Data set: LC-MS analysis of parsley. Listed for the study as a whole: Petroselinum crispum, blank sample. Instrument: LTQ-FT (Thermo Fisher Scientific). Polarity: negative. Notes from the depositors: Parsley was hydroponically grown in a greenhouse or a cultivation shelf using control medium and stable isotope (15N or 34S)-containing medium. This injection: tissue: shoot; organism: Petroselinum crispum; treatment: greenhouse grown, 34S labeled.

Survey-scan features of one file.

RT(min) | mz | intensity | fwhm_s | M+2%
42.25 | 715.2473 | 5.5e4 | 24 | -
42.25 | 631.1865 | 4.4e4 | 24 | -
42.25 | 863.3174 | 4.4e4 | 29 | -
42.25 | 385.1505 | 4.2e4 | 23 | -
42.25 | 515.2711 | 4.1e4 | 19 | -
42.25 | 519.2447 | 4.1e4 | 27 | -
42.25 | 809.2811 | 3.8e4 | 19 | -
42.25 | 371.1717 | 3.5e4 | 39 | -
42.25 | 891.3535 | 2.9e4 | 22 | -
42.25 | 669.2625 | 2.4e4 | 35 | -
42.25 | 945.4212 | 1.7e4 | 25 | -
42.25 | 429.1408 | 1.6e4 | 27 | -
42.32 | 399.0934 | 7.2e4 | 18 | -
42.32 | 543.2086 | 3.0e4 | 18 | -
42.32 | 649.1695 | 2.5e4 | 20 | -
42.32 | 293.0880 | 1.7e4 | 16 | -
42.32 | 483.2086 | 1.7e4 | 19 | -
42.32 | 970.4227 | 1.5e4 | 48 | -
42.32 | 415.1239 | 1.2e4 | 18 | -
42.32 | 725.1955 | 1.2e4 | 28 | -
42.38 | 593.2088 | 1.1e5 | 22 | -
42.38 | 549.2188 | 8.2e4 | 22 | -
42.38 | 971.4319 | 5.4e4 | 14 | -
42.38 | 433.2087 | 5.0e4 | 19 | -
42.38 | 642.3071 | 3.9e4 | 25 | -
42.38 | 973.4551 | 3.1e4 | 18 | -
42.38 | 893.3758 | 2.5e4 | 15 | -
42.38 | 681.2975 | 2.1e4 | 34 | -
42.44 | 381.1922 | 7.3e4 | 22 | -
42.44 | 584.1623 | 7.0e4 | 15 | -
42.44 | 861.4278 | 5.8e4 | 25 | -
42.44 | 477.2000 | 2.1e4 | 48 | -
42.44 | 1007.4480 | 1.7e4 | 22 | -
42.44 | 485.1647 | 1.5e4 | 22 | -
42.49 | 493.1928 | 1.4e5 | 14 | -
42.49 | 469.1355 | 9.0e4 | 14 | -
42.49 | 423.1297 | 8.4e4 | 14 | -
42.49 | 879.3866 | 5.5e4 | 25 | -
42.49 | 881.4036 | 5.5e4 | 25 | -
42.49 | 364.1037 | 2.8e4 | 15 | -
